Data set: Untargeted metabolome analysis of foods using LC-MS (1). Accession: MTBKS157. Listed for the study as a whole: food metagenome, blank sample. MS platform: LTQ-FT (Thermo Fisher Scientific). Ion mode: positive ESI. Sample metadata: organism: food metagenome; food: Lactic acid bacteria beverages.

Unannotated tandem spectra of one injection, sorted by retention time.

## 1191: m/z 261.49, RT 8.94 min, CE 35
250.2832 13
255.9022 100

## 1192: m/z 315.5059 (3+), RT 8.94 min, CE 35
265.7003 7
303.8923 100
309.6653 47

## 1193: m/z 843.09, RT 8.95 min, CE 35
501.1022 100
793.7059 95

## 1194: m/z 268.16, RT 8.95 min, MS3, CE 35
212.0612 100
252.1272 6

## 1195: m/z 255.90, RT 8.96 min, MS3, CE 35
84.0140 5
86.0553 10
101.8031 6
125.1211 8
147.9551 20
175.0806 9
205.2491 10
212.9587 11
225.1304 11
228.8595 11
232.1103 7
234.7019 14
239.2516 5
243.9264 65
245.5651 6
246.2289 14
249.2429 89
250.1576 100

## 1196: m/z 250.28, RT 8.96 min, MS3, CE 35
83.9049 17
84.9675 4
86.1838 4
112.1525 7
125.0791 7
130.3047 17
177.2168 5
185.1153 14
201.6283 21
231.6132 13
240.1992 17
243.6984 100

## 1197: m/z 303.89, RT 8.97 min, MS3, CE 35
182.6977 8
231.8648 9
245.8889 5
249.3118 9
253.4503 6
254.1022 5
257.1503 7
260.0049 34
274.0543 5
275.6793 11
279.6096 4
282.0455 95
287.5674 100
292.0712 89
293.7553 6
294.3629 12
297.8626 83
298.7129 6

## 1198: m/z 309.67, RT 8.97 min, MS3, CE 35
231.1353 7
245.7111 12
246.9384 6
259.9709 7
261.3448 5
262.6761 5
265.7813 6
274.7953 9
287.6837 24
291.9433 9
297.9743 95
303.6266 100

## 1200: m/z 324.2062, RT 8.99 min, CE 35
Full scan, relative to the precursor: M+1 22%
268.2104 100

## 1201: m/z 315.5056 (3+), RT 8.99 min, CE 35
265.5739 13
287.6868 7
297.7762 9
303.7819 100
309.5465 46
391.9004 4

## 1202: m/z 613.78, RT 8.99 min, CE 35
266.8995 17
302.3306 100
534.2979 45
547.6723 69
564.9866 25
566.6591 27
577.3548 38

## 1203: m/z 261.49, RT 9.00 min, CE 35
250.2747 9
255.8697 100

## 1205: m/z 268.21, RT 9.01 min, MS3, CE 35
212.0607 100
252.1609 6

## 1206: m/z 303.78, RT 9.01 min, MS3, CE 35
128.3690 6
148.1208 5
190.1370 5
232.2266 12
246.0023 12
249.2468 18
255.3693 6
256.0058 4
259.1918 14
259.9619 16
274.4644 5
276.2935 12
281.9723 34
286.2157 12
287.6144 62
292.0084 100
297.8978 32

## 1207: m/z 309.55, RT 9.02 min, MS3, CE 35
248.9141 6
259.4429 32
265.4912 4
271.1259 9
281.7850 8
287.6886 37
288.8952 8
297.8759 53
298.5065 20
303.7989 100

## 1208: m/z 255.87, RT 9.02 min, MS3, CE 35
86.0497 5
129.0559 5
148.1252 5
231.6741 7
234.9058 11
240.5126 27
242.0869 6
243.9583 16
245.7121 9
249.1204 55
250.1145 100

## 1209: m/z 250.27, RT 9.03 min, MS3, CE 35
101.0877 8
130.0368 12
165.9041 9
231.5993 18
235.0022 54
240.5603 64
241.2837 29
244.0652 100

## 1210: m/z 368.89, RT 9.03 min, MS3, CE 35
280.2449 6
324.1280 22
347.9497 5
351.0475 77
352.4409 65
355.5512 54
359.9005 100

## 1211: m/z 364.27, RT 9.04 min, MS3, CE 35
343.5348 100
347.7642 29
351.1704 48
352.3383 58
355.5067 49

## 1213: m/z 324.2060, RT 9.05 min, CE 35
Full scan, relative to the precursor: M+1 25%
268.1718 100

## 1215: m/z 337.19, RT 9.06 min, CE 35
299.8354 11
316.2443 9
323.9241 33
328.3187 100

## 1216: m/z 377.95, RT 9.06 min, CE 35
162.9627 5
323.9388 12
328.3150 6
332.7688 10
337.3464 18
355.8132 6
357.0678 15
359.8501 22
363.3421 6
364.3834 59
368.8350 100

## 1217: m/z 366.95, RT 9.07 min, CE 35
309.8779 5
321.2770 10
322.0132 19
326.0930 18
326.9326 9
344.6751 5
346.3544 12
349.1377 16
354.6879 8
357.7958 100
358.7124 4

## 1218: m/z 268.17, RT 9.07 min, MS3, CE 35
212.1187 100
252.1387 5

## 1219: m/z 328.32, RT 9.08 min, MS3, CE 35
146.9848 7
253.9978 5
267.2191 5
272.7921 8
284.7697 9
287.4072 12
300.3604 16
303.4371 4
305.5002 19
311.9481 31
313.1903 5
314.0221 8
315.2333 13
316.3486 100
317.4908 5
319.4120 60

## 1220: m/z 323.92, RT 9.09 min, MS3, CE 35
146.9680 13
267.3723 100
283.3891 57
290.1106 50
295.5465 37
297.3534 21
303.1587 78
307.9179 61
311.8467 66
316.2359 14

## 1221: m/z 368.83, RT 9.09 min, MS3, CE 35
216.2249 36
272.1619 26
331.3427 43
332.5487 24
336.0958 26
348.0551 12
351.0649 89
355.6747 13
356.6971 50
360.0235 100

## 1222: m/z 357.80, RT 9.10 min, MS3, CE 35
274.3596 15
329.6518 100
345.8851 44
349.1668 97

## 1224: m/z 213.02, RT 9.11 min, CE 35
166.8338 100
177.0552 10
195.0739 49

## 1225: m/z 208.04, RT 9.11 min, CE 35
88.9084 17
133.0718 51
134.0667 83
137.9763 8
146.0695 33
152.0666 72
156.9626 27
158.0445 64
170.1408 30
171.9367 47
190.0579 100
190.8374 32
198.7809 34
202.0175 91

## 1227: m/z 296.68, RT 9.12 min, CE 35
130.0244 9
146.9873 14
179.0628 6
229.7746 6
231.1710 6
248.9971 32
251.2782 5
254.0880 12
255.8018 11
260.0844 8
264.2339 5
265.0693 4
272.8398 64
274.1496 5
281.1357 27
281.8894 20
286.0650 100
287.1605 4
288.1116 87
291.3206 7

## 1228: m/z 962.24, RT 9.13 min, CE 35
609.7360 100

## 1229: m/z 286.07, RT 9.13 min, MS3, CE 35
147.1013 10
251.3914 100
254.0906 22
255.0045 5
277.3190 75
280.4072 7

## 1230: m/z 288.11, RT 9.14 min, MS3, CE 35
234.5559 21
272.8885 17
281.0897 100
281.8025 17
282.9886 5

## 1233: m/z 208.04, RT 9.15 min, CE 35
123.9731 4
152.0046 14
163.9399 18
165.1507 5
166.9987 100
185.1138 11
190.0553 40
192.8622 11
205.2640 17

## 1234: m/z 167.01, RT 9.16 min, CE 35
125.8740 100

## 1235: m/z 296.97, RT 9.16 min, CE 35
147.0639 4
249.0284 10
250.9673 4
254.1138 6
255.8498 100
272.7169 17
278.9693 9
279.7125 7
281.0532 11
281.7846 26
286.1448 82
288.0037 25
288.7112 5
291.0182 18

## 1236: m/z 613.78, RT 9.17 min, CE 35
220.0658 17
405.3637 6
446.6671 10
487.1079 32
519.6197 100
541.0174 32

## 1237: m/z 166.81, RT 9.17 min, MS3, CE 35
125.8596 100

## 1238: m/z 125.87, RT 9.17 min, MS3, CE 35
84.7744 100
